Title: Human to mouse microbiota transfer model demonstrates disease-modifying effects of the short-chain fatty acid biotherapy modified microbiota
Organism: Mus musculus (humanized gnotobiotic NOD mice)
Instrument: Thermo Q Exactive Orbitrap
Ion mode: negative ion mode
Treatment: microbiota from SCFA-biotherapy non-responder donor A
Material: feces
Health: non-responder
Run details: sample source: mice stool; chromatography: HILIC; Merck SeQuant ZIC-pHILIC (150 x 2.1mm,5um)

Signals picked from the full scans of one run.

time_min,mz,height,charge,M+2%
9.05,290.114,3.9e5,-,-
9.05,153.067,2.4e5,-,-
9.05,220.074,2.4e5,-,-
9.07,177.040,2.4e6,-,-
9.07,229.119,1.3e6,-,-
9.07,150.042,5.0e5,-,-
9.07,228.135,4.5e5,-,-
9.07,360.129,3.6e5,-,-
9.07,289.128,3.3e5,-,-
9.08,156.030,7.3e5,-,-
9.08,267.111,6.6e5,-,-
9.08,365.147,5.2e5,-,-
9.08,294.146,3.2e5,-,-
9.08,568.137,3.1e5,-,-
9.08,357.082,2.9e5,-,-
9.08,301.053,2.4e5,-,-
9.08,309.061,2.4e5,-,-
9.10,144.067,7.8e5,-,-
9.10,342.090,2.3e5,-,-
9.11,266.103,1.1e6,-,-
9.11,207.087,9.8e5,-,-
9.11,209.082,8.3e5,-,-
9.11,314.123,7.4e5,-,-
9.11,225.077,6.4e5,-,-
9.11,232.028,3.9e5,-,-
9.11,389.222,3.3e5,-,-
9.13,232.119,7.1e5,-,-
9.13,184.044,2.8e5,-,-
9.13,313.140,2.7e5,-,-
9.13,317.087,2.5e5,-,-
9.13,373.113,2.5e5,-,-
9.13,413.156,2.4e5,-,-
9.14,567.135,8.8e5,-,-
9.14,256.130,8.5e5,-,-
9.14,201.088,5.5e5,-,-
9.14,219.740,4.7e5,-,-
9.14,333.028,2.8e5,-,-
9.16,330.115,2.5e6,-,-
9.16,213.041,8.0e5,-,-
9.16,178.087,5.6e5,-,-
9.16,205.035,5.5e5,-,-
9.16,325.140,3.8e5,-,-
9.16,345.118,3.8e5,-,-
9.17,148.077,1.7e6,-,-
9.17,211.028,1.2e6,-,-
9.17,222.078,5.3e5,-,-
9.17,297.036,3.8e5,-,-
9.17,153.056,2.9e5,-,-
9.17,376.103,2.6e5,-,-
9.17,283.081,2.4e5,-,-
9.19,178.018,9.9e5,-,-
9.19,120.045,7.3e5,-,-
9.19,284.065,2.5e5,-,-
9.19,237.041,2.4e5,-,-
9.20,234.063,1.9e6,-,-
9.20,330.616,9.2e5,-,-
9.20,347.124,8.7e5,-,-
9.20,169.062,5.7e5,-,-
9.20,291.054,4.7e5,-,-
9.20,221.013,3.4e5,-,-
9.20,404.696,3.3e5,-,-
9.20,228.051,2.9e5,-,-
9.20,677.495,2.4e5,-,-
9.20,263.034,2.4e5,-,-
9.20,170.046,2.3e5,-,-
9.22,537.123,5.3e5,-,-
9.22,185.106,4.2e5,-,-
9.22,358.150,3.7e5,-,-
9.22,375.129,3.4e5,-,-
9.23,303.073,1.2e6,-,-
9.23,191.002,1.0e6,-,-
9.23,268.059,4.5e5,-,-
9.23,141.019,3.1e5,-,-
9.23,385.256,2.8e5,-,-
9.23,174.056,2.4e5,-,-
9.25,248.057,5.9e5,-,-
9.25,267.135,2.8e5,-,-
9.25,405.094,2.4e5,-,-
9.26,191.056,2.2e6,-,-
9.26,307.050,1.1e6,-,-
9.26,210.041,9.1e5,-,-
9.26,212.093,7.0e5,-,-
9.26,251.023,4.6e5,-,-
9.26,348.129,4.1e5,-,-
9.26,349.140,3.6e5,-,-
9.26,283.046,3.2e5,-,-
9.26,369.049,3.1e5,-,-
9.26,216.078,2.7e5,-,-
9.28,371.218,9.5e5,-,-
9.28,404.197,6.5e5,-,-
9.28,387.141,5.4e5,-,-
9.28,500.308,3.8e5,-,-
9.28,205.017,2.4e5,-,-
9.28,169.098,2.4e5,-,-
9.29,238.083,1.4e6,-,-
9.29,223.064,1.1e6,-,-
9.29,167.002,3.5e5,-,-
9.29,209.046,2.3e5,-,-
9.31,184.061,1.8e6,-,-
9.31,236.104,1.4e6,-,-
